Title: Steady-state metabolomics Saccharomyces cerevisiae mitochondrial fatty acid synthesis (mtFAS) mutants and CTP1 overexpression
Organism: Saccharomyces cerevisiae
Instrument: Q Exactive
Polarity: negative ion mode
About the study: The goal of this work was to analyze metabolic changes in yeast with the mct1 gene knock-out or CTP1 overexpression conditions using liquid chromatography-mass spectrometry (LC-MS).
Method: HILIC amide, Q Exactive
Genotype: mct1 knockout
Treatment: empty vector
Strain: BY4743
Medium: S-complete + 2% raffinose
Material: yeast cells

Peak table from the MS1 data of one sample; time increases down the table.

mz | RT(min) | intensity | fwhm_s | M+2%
187.042 | 6.37 | 2.2e6 | 1 | -
89.025 | 6.37 | 1.7e7 | 1 | 12
106.041 | 6.37 | 1.0e7 | 1 | -
267.073 | 6.37 | 3.6e6 | 1 | -
109.041 | 6.37 | 3.2e6 | 2 | -
83.025 | 6.37 | 2.8e6 | 2 | -
98.025 | 6.37 | 2.1e6 | 1 | -
106.041 | 6.40 | 7.3e6 | 1 | -
109.041 | 6.40 | 2.6e6 | 2 | 5
83.025 | 6.40 | 2.4e6 | 2 | -
155.010 | 6.41 | 1.6e7 | 2 | 1
89.025 | 6.41 | 1.5e7 | 2 | 1
267.073 | 6.41 | 1.3e7 | 2 | -
133.051 | 6.41 | 9.9e6 | 2 | -
134.895 | 6.41 | 8.2e6 | 2 | -
176.002 | 6.41 | 3.0e6 | 1 | -
98.025 | 6.41 | 2.7e6 | 2 | -
136.892 | 6.41 | 2.3e6 | 2 | -
111.020 | 6.44 | 1.2e7 | 2 | 4
155.010 | 6.44 | 7.4e6 | 2 | -
89.025 | 6.44 | 6.1e6 | 1 | 17
133.051 | 6.44 | 5.5e6 | 2 | -
106.041 | 6.44 | 4.7e6 | 1 | -
106.041 | 6.47 | 5.7e6 | 1 | -
111.020 | 6.51 | 6.5e6 | 1 | -
133.051 | 6.51 | 4.8e6 | 1 | -
106.041 | 6.53 | 4.4e6 | 1 | -
385.179 | 6.56 | 5.5e6 | 1 | -
106.041 | 6.57 | 7.9e6 | 1 | -
376.142 | 6.57 | 2.5e6 | 1 | -
155.010 | 6.58 | 2.4e6 | 3 | -
144.103 | 6.58 | 2.2e6 | 3 | -
133.051 | 6.59 | 4.5e6 | 3 | -
384.182 | 6.60 | 4.9e6 | 1 | -
442.105 | 6.60 | 3.8e6 | 1 | -
134.895 | 6.60 | 3.3e6 | 1 | -
376.142 | 6.60 | 2.7e6 | 1 | -
142.088 | 6.60 | 2.5e6 | 2 | -
111.020 | 6.61 | 3.8e6 | 3 | -
215.083 | 6.62 | 2.2e6 | 3 | -
385.179 | 6.65 | 3.9e6 | 1 | -
442.105 | 6.65 | 2.8e6 | 2 | -
134.895 | 6.65 | 2.3e6 | 2 | -
106.041 | 6.66 | 4.6e6 | 2 | -
318.029 | 6.68 | 5.6e6 | 1 | -
442.105 | 6.68 | 2.2e6 | 1 | -
147.045 | 6.70 | 1.4e7 | 1 | 2
88.041 | 6.70 | 5.2e6 | 2 | -
134.895 | 6.70 | 4.1e6 | 4 | -
111.020 | 6.70 | 3.9e6 | 1 | -
175.061 | 6.70 | 3.4e6 | 2 | -
133.051 | 6.70 | 3.2e6 | 1 | -
106.041 | 6.70 | 3.8e6 | 2 | -
88.041 | 6.71 | 3.0e6 | 2 | -
133.051 | 6.71 | 2.2e6 | 1 | -
111.020 | 6.72 | 2.5e6 | 1 | -
192.067 | 6.72 | 2.3e6 | 1 | -
116.051 | 6.73 | 5.2e6 | 2 | -
106.041 | 6.75 | 6.1e6 | 2 | -
83.025 | 6.75 | 2.8e6 | 1 | -
90.010 | 6.75 | 2.3e6 | 1 | -
116.051 | 6.76 | 5.3e6 | 2 | -
219.078 | 6.76 | 2.8e6 | 2 | -
160.062 | 6.77 | 1.6e7 | 1 | -
172.062 | 6.77 | 1.4e7 | 1 | -
188.093 | 6.77 | 1.4e7 | 1 | -
133.051 | 6.77 | 5.3e6 | 1 | -
218.103 | 6.77 | 5.2e6 | 2 | -
155.010 | 6.77 | 4.0e6 | 2 | -
74.025 | 6.77 | 3.8e6 | 1 | -
109.041 | 6.77 | 3.0e6 | 2 | -
123.902 | 6.79 | 1.5e7 | 2 | -
111.020 | 6.79 | 1.3e7 | 1 | -
172.062 | 6.79 | 1.2e7 | 1 | -
175.061 | 6.79 | 1.2e7 | 1 | -
74.025 | 6.79 | 9.2e6 | 1 | -
136.863 | 6.79 | 7.9e6 | 4 | -
116.036 | 6.79 | 7.8e6 | 1 | -
133.051 | 6.79 | 7.2e6 | 1 | -
155.010 | 6.79 | 5.4e6 | 1 | -
125.900 | 6.79 | 5.0e6 | 1 | -
223.798 | 6.79 | 4.4e6 | 3 | -
109.041 | 6.79 | 3.4e6 | 1 | -
221.801 | 6.79 | 3.3e6 | 2 | -
98.025 | 6.79 | 2.9e6 | 1 | -
139.897 | 6.79 | 2.6e6 | 1 | -
225.796 | 6.79 | 2.4e6 | 3 | -
158.083 | 6.79 | 2.2e6 | 3 | -
106.041 | 6.80 | 2.8e6 | 1 | -
188.093 | 6.81 | 1.7e7 | 2 | -
116.051 | 6.81 | 8.7e6 | 1 | -
332.146 | 6.81 | 4.8e6 | 2 | -
560.170 | 6.81 | 2.7e6 | 1 | -
308.010 | 6.81 | 2.7e6 | 1 | -
268.999 | 6.81 | 2.2e6 | 1 | -
423.089 | 6.81 | 2.1e6 | 1 | 54
111.020 | 6.82 | 1.2e7 | 1 | -
116.036 | 6.82 | 1.0e7 | 1 | -
74.025 | 6.82 | 9.2e6 | 1 | -
134.895 | 6.82 | 6.0e6 | 5 | -
142.051 | 6.82 | 4.0e6 | 1 | -
163.062 | 6.82 | 3.1e6 | 2 | -
115.921 | 6.82 | 2.6e6 | 2 | -
127.898 | 6.82 | 2.2e6 | 3 | -
115.921 | 6.85 | 3.0e6 | 2 | -
90.010 | 6.86 | 2.9e6 | 3 | -
117.020 | 6.86 | 2.5e6 | 1 | -
124.016 | 6.86 | 2.4e6 | 3 | -
120.021 | 6.86 | 2.3e6 | 3 | -
74.025 | 6.87 | 6.2e6 | 3 | -
192.067 | 6.87 | 4.7e6 | 3 | -
106.041 | 6.87 | 1.0e7 | 2 | 3
116.036 | 6.87 | 8.5e6 | 3 | -
133.051 | 6.87 | 3.8e6 | 2 | -
72.009 | 6.87 | 3.1e6 | 3 | -
91.030 | 6.87 | 2.4e6 | 3 | -
134.895 | 6.87 | 1.4e7 | 3 | -
155.010 | 6.87 | 1.2e7 | 1 | -
188.093 | 6.87 | 1.2e7 | 2 | -
132.868 | 6.87 | 1.1e7 | 1 | -
115.921 | 6.87 | 8.5e6 | 1 | -
126.020 | 6.87 | 7.9e6 | 1 | -
259.018 | 6.87 | 7.6e6 | 2 | -
272.997 | 6.87 | 7.1e6 | 2 | -
134.865 | 6.87 | 7.1e6 | 2 | -
116.929 | 6.87 | 6.6e6 | 3 | -
142.051 | 6.87 | 6.0e6 | 2 | -
109.041 | 6.87 | 5.9e6 | 2 | -
123.902 | 6.87 | 5.9e6 | 1 | -
241.008 | 6.87 | 5.8e6 | 2 | -
136.892 | 6.87 | 5.5e6 | 3 | -
75.009 | 6.87 | 5.0e6 | 2 | -
209.049 | 6.87 | 3.9e6 | 1 | -
144.031 | 6.87 | 3.6e6 | 1 | -
100.934 | 6.87 | 3.3e6 | 3 | -
163.062 | 6.87 | 3.1e6 | 3 | -
146.046 | 6.87 | 2.6e6 | 2 | -
125.900 | 6.87 | 2.5e6 | 2 | -
98.025 | 6.87 | 2.4e6 | 2 | -
82.030 | 6.87 | 2.3e6 | 1 | -
261.109 | 6.87 | 2.3e6 | 2 | -
99.009 | 6.87 | 2.2e6 | 2 | -
219.077 | 6.88 | 7.5e6 | 2 | -
180.067 | 6.88 | 5.3e6 | 3 | -
122.036 | 6.88 | 3.0e6 | 2 | -
235.072 | 6.88 | 2.9e6 | 2 | -
196.062 | 6.88 | 2.9e6 | 2 | -
116.051 | 6.88 | 1.6e7 | 1 | 4
159.093 | 6.88 | 1.0e7 | 1 | -
142.066 | 6.88 | 5.9e6 | 1 | -
231.077 | 6.88 | 5.4e6 | 2 | -
445.128 | 6.88 | 4.4e6 | 1 | -
315.120 | 6.88 | 4.3e6 | 3 | -
429.154 | 6.88 | 4.1e6 | 1 | -
555.176 | 6.88 | 3.0e6 | 1 | -
424.081 | 6.88 | 2.8e6 | 1 | -
633.165 | 6.88 | 2.6e6 | 1 | -
672.177 | 6.88 | 2.5e6 | 1 | -
628.171 | 6.88 | 2.3e6 | 1 | -
594.155 | 6.88 | 2.2e6 | 1 | 46
186.056 | 6.88 | 2.2e6 | 2 | -
337.040 | 6.89 | 1.1e7 | 2 | -
332.146 | 6.89 | 8.9e6 | 2 | -
242.003 | 6.89 | 3.3e6 | 2 | -
254.924 | 6.89 | 3.0e6 | 2 | -
103.056 | 6.89 | 2.9e6 | 1 | -
560.170 | 6.89 | 2.8e6 | 1 | -
217.119 | 6.89 | 2.7e6 | 3 | -
589.160 | 6.89 | 2.4e6 | 1 | -
667.182 | 6.89 | 2.2e6 | 1 | -
194.950 | 6.89 | 1.1e7 | 2 | -
155.010 | 6.90 | 1.2e7 | 2 | -
257.951 | 6.90 | 6.3e6 | 2 | -
158.023 | 6.90 | 4.6e6 | 1 | -
254.956 | 6.90 | 4.5e6 | 2 | -
75.009 | 6.90 | 4.4e6 | 1 | -
160.062 | 6.90 | 4.4e6 | 2 | -
96.009 | 6.90 | 4.0e6 | 2 | -
126.020 | 6.90 | 3.9e6 | 2 | -
70.030 | 6.90 | 3.7e6 | 2 | -
199.969 | 6.90 | 2.9e6 | 2 | -
144.030 | 6.90 | 2.9e6 | 1 | -
86.025 | 6.90 | 2.8e6 | 1 | -
133.051 | 6.90 | 2.6e6 | 2 | -
217.083 | 6.90 | 2.4e6 | 3 | -
128.036 | 6.91 | 1.5e7 | 1 | -
158.083 | 6.91 | 7.0e6 | 1 | -
106.041 | 6.91 | 4.3e6 | 1 | -
116.051 | 6.93 | 9.3e6 | 1 | -
159.093 | 6.93 | 4.3e6 | 2 | -
142.066 | 6.93 | 3.2e6 | 2 | -
106.041 | 6.93 | 5.0e6 | 1 | -
83.025 | 6.93 | 2.3e6 | 2 | -
109.041 | 6.93 | 2.1e6 | 2 | -
111.020 | 6.94 | 1.5e7 | 1 | -
155.010 | 6.94 | 9.8e6 | 1 | -
227.961 | 6.94 | 8.1e6 | 1 | -
175.061 | 6.94 | 7.6e6 | 1 | -
158.023 | 6.94 | 6.7e6 | 1 | -
257.951 | 6.94 | 6.1e6 | 1 | -
